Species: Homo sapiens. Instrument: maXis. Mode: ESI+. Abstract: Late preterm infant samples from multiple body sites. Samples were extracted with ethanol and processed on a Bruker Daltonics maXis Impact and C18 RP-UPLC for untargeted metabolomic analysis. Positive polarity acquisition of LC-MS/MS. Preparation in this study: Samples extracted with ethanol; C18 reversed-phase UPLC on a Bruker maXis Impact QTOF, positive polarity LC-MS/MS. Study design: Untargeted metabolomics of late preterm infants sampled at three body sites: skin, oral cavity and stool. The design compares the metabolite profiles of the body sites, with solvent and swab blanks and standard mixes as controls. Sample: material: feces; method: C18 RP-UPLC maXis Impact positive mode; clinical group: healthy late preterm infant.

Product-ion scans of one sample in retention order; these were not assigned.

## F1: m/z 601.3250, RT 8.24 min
above 50% of base peak at m/z 601.3253.
15-50% at m/z 315.1049, 545.2623, 259.0410, 527.2504.
4-15% at m/z 179.0726, 499.2555, 471.1869, 316.1092, 501.2699.

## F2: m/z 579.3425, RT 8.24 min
above 50% of base peak at m/z 263.0023.
15-50% at m/z 180.9946, 235.0066, 244.9913.
4-15% at m/z 319.0660, 219.0112, 264.0058, 237.0593, 199.0053, 216.9957.

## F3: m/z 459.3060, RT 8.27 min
above 50% of base peak at m/z 199.0302.
15-50% at m/z 127.0416, 153.0224, 457.3597, 217.0389.
4-15% at m/z 200.0303, 181.0186, 171.0343, 197.0125, 149.0636.

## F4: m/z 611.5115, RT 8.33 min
above 50% of base peak at m/z 611.5131.
4-15% at m/z 609.3517, 301.2211, 180.9946, 117.0914, 317.1823, 267.1602, 609.4196, 608.4314, 233.1733.

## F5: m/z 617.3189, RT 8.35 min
above 50% of base peak at m/z 617.3184.
15-50% at m/z 540.0165, 315.1049, 269.1430.
4-15% at m/z 259.0411, 558.0264, 477.9984, 561.2552, 331.0980, 333.1128.

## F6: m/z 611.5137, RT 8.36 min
above 50% of base peak at m/z 611.5136.
15-50% at m/z 180.9944, 609.3538, 99.0097, 283.2705.
4-15% at m/z 609.4161, 317.1807, 301.2176, 209.0630, 175.1366.

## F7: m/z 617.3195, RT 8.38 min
above 50% of base peak at m/z 617.3186, 540.0164.
15-50% at m/z 315.1036, 269.1427, 477.9995, 558.0278, 389.1799, 561.2568.
4-15% at m/z 476.0028, 179.0721.

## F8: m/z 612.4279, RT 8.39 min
above 50% of base peak at m/z 612.4268.
4-15% at m/z 315.1039, 180.9950, 259.0402.
below 4% at m/z 269.1420, 283.2711, 175.1368, 317.1795, 609.3453, 389.1818.

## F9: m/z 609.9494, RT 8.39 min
above 50% of base peak at m/z 117.0936, 175.1378, 180.9944, 447.3040, 265.1286.
15-50% at m/z 607.4379, 417.2505, 266.2652, 233.1809, 209.0601.

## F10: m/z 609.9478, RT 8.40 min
above 50% of base peak at m/z 180.9952, 117.0937, 333.2801, 301.2225, 608.4239, 99.0089, 331.2164, 505.3482, 607.4139, 389.2622.

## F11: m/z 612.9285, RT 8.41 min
above 50% of base peak at m/z 612.9290.
15-50% at m/z 315.1040.
4-15% at m/z 269.1404, 259.0373, 389.1766, 611.4243, 180.9929, 561.2606, 275.0358, 179.0718.

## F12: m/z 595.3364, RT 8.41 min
above 50% of base peak at m/z 180.9943.
15-50% at m/z 99.0098, 98.9861, 199.0042.
4-15% at m/z 162.9826, 353.0736, 409.1322, 155.0739, 133.0909, 593.4120.

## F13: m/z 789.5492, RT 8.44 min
above 50% of base peak at m/z 789.5497.
15-50% at m/z 184.0780.
4-15% at m/z 310.2898.
below 4% at m/z 309.2847, 551.3303, 337.1119, 605.5596, 185.0790, 787.5448, 787.6125.

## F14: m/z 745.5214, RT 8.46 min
above 50% of base peak at m/z 745.5215.
4-15% at m/z 184.0782.
below 4% at m/z 309.2856, 310.2888, 311.2921, 306.2886, 365.1397, 743.4709, 337.1105.

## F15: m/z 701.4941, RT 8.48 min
above 50% of base peak at m/z 701.4962.
below 4% at m/z 310.2873, 184.0767, 365.1425, 309.2895, 337.1060, 311.2906, 699.4515, 698.4730.

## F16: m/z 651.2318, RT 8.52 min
above 50% of base peak at m/z 337.1122.
15-50% at m/z 338.1157, 309.2855.

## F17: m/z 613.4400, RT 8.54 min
above 50% of base peak at m/z 613.4394.
15-50% at m/z 611.5104, 611.4184.
4-15% at m/z 611.9198.
below 4% at m/z 317.1799, 301.2211, 333.2853, 610.3574, 611.3340, 309.2836.

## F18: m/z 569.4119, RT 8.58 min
above 50% of base peak at m/z 569.4125.
below 4% at m/z 283.2705, 567.3678, 567.8790, 139.0766.

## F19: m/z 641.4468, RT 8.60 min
above 50% of base peak at m/z 641.4471.
4-15% at m/z 325.2057, 337.1112.
below 4% at m/z 389.2550, 447.3059, 117.0931, 175.1375, 297.2858, 505.3419, 563.3845.

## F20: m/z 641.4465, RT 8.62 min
above 50% of base peak at m/z 641.4473.
4-15% at m/z 325.2059, 337.1079.
below 4% at m/z 117.0931, 175.1389, 563.3871, 447.3010, 331.2168, 157.1064, 338.1146.

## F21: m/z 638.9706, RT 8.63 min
above 50% of base peak at m/z 337.1097, 325.2044, 117.0923, 175.1381, 505.3386.
15-50% at m/z 621.4294, 331.2143, 447.2981, 389.2575, 303.1500.

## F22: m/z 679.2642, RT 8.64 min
above 50% of base peak at m/z 365.1433.
15-50% at m/z 337.1114, 366.1461.
4-15% at m/z 338.1153, 677.4573.

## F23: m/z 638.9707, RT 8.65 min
above 50% of base peak at m/z 325.2036, 337.1116, 117.0929.
15-50% at m/z 175.1376, 447.3010, 389.2577, 157.1274, 637.4516, 505.3494, 233.1803.

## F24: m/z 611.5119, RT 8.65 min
above 50% of base peak at m/z 611.5135.
15-50% at m/z 301.2196, 609.3419.
4-15% at m/z 333.2841, 609.4269.
below 4% at m/z 309.2865, 302.2232, 553.2744, 337.1115.

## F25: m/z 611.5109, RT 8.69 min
above 50% of base peak at m/z 611.5123.
15-50% at m/z 609.3363.
4-15% at m/z 609.4216, 301.2182, 553.2711, 333.2835.
below 4% at m/z 507.2675, 337.1110, 479.2679, 317.1798.

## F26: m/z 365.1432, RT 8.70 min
above 50% of base peak at m/z 365.1424.
4-15% at m/z 243.1034.
below 4% at m/z 149.0269.

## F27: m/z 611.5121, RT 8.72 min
above 50% of base peak at m/z 611.5123.
15-50% at m/z 609.3378.
4-15% at m/z 301.2228, 333.2861, 553.2751.
below 4% at m/z 609.4339, 507.2661, 309.2871, 554.2749, 334.2810.

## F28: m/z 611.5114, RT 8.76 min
above 50% of base peak at m/z 611.5114.
4-15% at m/z 301.2211, 333.2827, 609.3510.
below 4% at m/z 302.2227, 334.2893, 609.4165, 133.0883, 609.4958, 89.0644.

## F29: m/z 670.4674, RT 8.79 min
above 50% of base peak at m/z 670.4694.
below 4% at m/z 447.3004, 117.0938, 175.1358, 365.1428, 389.2608, 157.1053, 366.1484, 505.3423, 233.1803.

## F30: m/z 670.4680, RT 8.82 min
above 50% of base peak at m/z 670.4678.
4-15% at m/z 117.0925.
below 4% at m/z 505.3482, 389.2561, 407.2137, 175.1365, 447.3005, 563.3845, 331.2158, 157.1095.

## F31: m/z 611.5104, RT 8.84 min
above 50% of base peak at m/z 611.5112.
4-15% at m/z 609.3403, 301.2194, 333.2826.
below 4% at m/z 608.3544, 87.0448, 309.2850, 302.2240, 267.1634, 334.2857.

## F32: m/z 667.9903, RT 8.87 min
above 50% of base peak at m/z 117.0936, 563.3840, 447.3012, 505.3404, 664.5642.
15-50% at m/z 389.2569, 621.4267, 524.4872, 337.1096, 157.1068.

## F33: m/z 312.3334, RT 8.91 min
above 50% of base peak at m/z 149.0628, 312.3323.
15-50% at m/z 105.0350.
4-15% at m/z 310.3152, 88.0752, 106.0355.

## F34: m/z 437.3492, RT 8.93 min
above 50% of base peak at m/z 437.3489.
4-15% at m/z 287.2417, 419.3414, 235.1758, 149.1013, 119.0881, 423.3680, 121.1039, 233.1895.
below 4% at m/z 149.1372.

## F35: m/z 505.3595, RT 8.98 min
above 50% of base peak at m/z 505.3563.
4-15% at m/z 503.3375.

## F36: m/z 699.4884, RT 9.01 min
above 50% of base peak at m/z 699.4888, 184.0769.
4-15% at m/z 117.0932, 389.2578.
below 4% at m/z 505.3459, 447.2981, 175.1364, 563.3831, 621.4265.

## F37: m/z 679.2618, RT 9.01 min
above 50% of base peak at m/z 365.1423.
15-50% at m/z 337.1113, 366.1460.
4-15% at m/z 338.1154, 117.0928, 175.1369.

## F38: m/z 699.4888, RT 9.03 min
above 50% of base peak at m/z 699.4894.
15-50% at m/z 184.0766.
below 4% at m/z 117.0923, 175.1354, 505.3453, 389.2557, 447.3029, 679.4667, 621.4269, 563.3838.

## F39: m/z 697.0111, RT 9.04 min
above 50% of base peak at m/z 175.1356, 447.3004, 117.0932, 505.3406, 621.4280, 389.2590, 186.1283, 563.3835.
15-50% at m/z 679.4688, 157.1070.

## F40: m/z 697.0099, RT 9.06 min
above 50% of base peak at m/z 117.0924, 389.2579, 175.1365, 447.2991, 505.3470.
15-50% at m/z 563.3801, 233.1801, 186.1277, 157.1055, 313.2043.

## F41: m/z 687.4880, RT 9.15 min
above 50% of base peak at m/z 684.4653, 684.9656.
15-50% at m/z 685.4670, 115.0767, 685.9696, 549.4962.
4-15% at m/z 445.2822, 387.2416, 447.2995, 175.1341.

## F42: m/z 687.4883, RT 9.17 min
above 50% of base peak at m/z 684.4647, 684.9651.
15-50% at m/z 685.4643.
4-15% at m/z 685.9692, 115.0763, 661.4612, 549.4941.

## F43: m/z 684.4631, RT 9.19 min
above 50% of base peak at m/z 684.4650.
4-15% at m/z 680.9526, 87.0448, 366.1494, 338.1127, 681.4566, 367.1470, 115.0762, 365.1430, 661.4648.

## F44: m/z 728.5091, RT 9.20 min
above 50% of base peak at m/z 728.5093.
15-50% at m/z 184.0775.
4-15% at m/z 725.5052, 725.8411, 447.3019, 505.3398, 724.9807.
below 4% at m/z 726.1860, 389.2559, 563.3848.

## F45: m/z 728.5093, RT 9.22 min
above 50% of base peak at m/z 728.5096.
4-15% at m/z 184.0766, 447.2998.
below 4% at m/z 725.8430, 389.2574, 725.5021, 117.0932, 621.4272, 505.3435, 563.3858.

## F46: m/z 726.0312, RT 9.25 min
above 50% of base peak at m/z 117.0924, 184.0768, 175.1368, 447.2992, 505.3422, 389.2563, 563.3829, 723.4004, 157.1051, 621.4265.

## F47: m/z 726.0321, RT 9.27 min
above 50% of base peak at m/z 117.0932, 175.1363, 337.1125, 563.3828, 447.2971, 184.0775, 389.2569, 505.3421, 679.4658.
15-50% at m/z 621.4235.

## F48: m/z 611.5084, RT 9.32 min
above 50% of base peak at m/z 611.5086.
4-15% at m/z 301.2201, 333.2814, 609.3484.
below 4% at m/z 309.2876, 302.2210, 337.1062, 331.2621, 283.2689, 247.2453.

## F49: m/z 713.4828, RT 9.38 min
above 50% of base peak at m/z 713.4840.
4-15% at m/z 87.0446, 447.2971, 175.1344, 117.0916, 505.3408.
below 4% at m/z 621.4262, 157.1252, 563.3814, 679.4606.

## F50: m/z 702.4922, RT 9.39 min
above 50% of base peak at m/z 184.0769.
15-50% at m/z 365.1404, 87.0445.
4-15% at m/z 185.0800, 417.2522, 175.1358, 117.0925, 233.1767, 99.0817, 341.2007.

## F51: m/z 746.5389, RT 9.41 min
above 50% of base peak at m/z 117.0924, 447.3007, 184.0760, 389.2552, 175.1364, 505.3432, 563.3829.
15-50% at m/z 621.4282, 679.4721, 157.1255.

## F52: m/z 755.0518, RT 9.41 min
above 50% of base peak at m/z 184.0763.
15-50% at m/z 389.2570, 447.2995, 117.0924, 505.3402, 175.1346, 186.1268, 563.3843, 233.1788, 621.4258.

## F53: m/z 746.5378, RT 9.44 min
above 50% of base peak at m/z 117.0925, 175.1357, 389.2560, 447.2984, 505.3403, 184.0769, 621.4257, 563.3849.
15-50% at m/z 233.1776, 679.4684.

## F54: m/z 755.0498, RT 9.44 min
above 50% of base peak at m/z 184.0765, 117.0922, 175.1358.
15-50% at m/z 447.2991, 505.3423, 563.3807, 389.2558, 621.4245, 233.1790, 186.1270.

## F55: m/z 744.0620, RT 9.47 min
above 50% of base peak at m/z 117.0925, 447.2976, 389.2566, 175.1360, 505.3410, 621.4269, 115.0765, 563.3828, 233.1802.
15-50% at m/z 679.4653.

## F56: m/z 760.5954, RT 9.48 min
above 50% of base peak at m/z 757.5291, 758.0310.
15-50% at m/z 758.5318, 184.0763.
4-15% at m/z 759.0321, 757.0228.

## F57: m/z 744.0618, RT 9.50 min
above 50% of base peak at m/z 742.5057, 115.0760, 184.0763, 117.0920, 175.1355, 505.3407, 389.2565, 447.2991, 621.4267.
15-50% at m/z 563.3824.

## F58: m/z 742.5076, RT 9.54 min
above 50% of base peak at m/z 742.5050.
4-15% at m/z 184.0758, 389.2567, 115.0761, 447.2991, 505.3423, 175.1378.
below 4% at m/z 621.4244, 233.1790, 87.0433.

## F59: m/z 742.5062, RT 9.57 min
above 50% of base peak at m/z 742.5043.
4-15% at m/z 184.0756, 447.2950, 679.4675.
below 4% at m/z 621.4235, 87.0437, 115.0758, 719.4953, 117.0923, 175.1350.

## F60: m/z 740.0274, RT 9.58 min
above 50% of base peak at m/z 184.0768, 87.0444, 117.0938.
15-50% at m/z 175.1371, 621.4231, 417.2482, 737.5053, 475.2885, 115.0766, 679.4674.
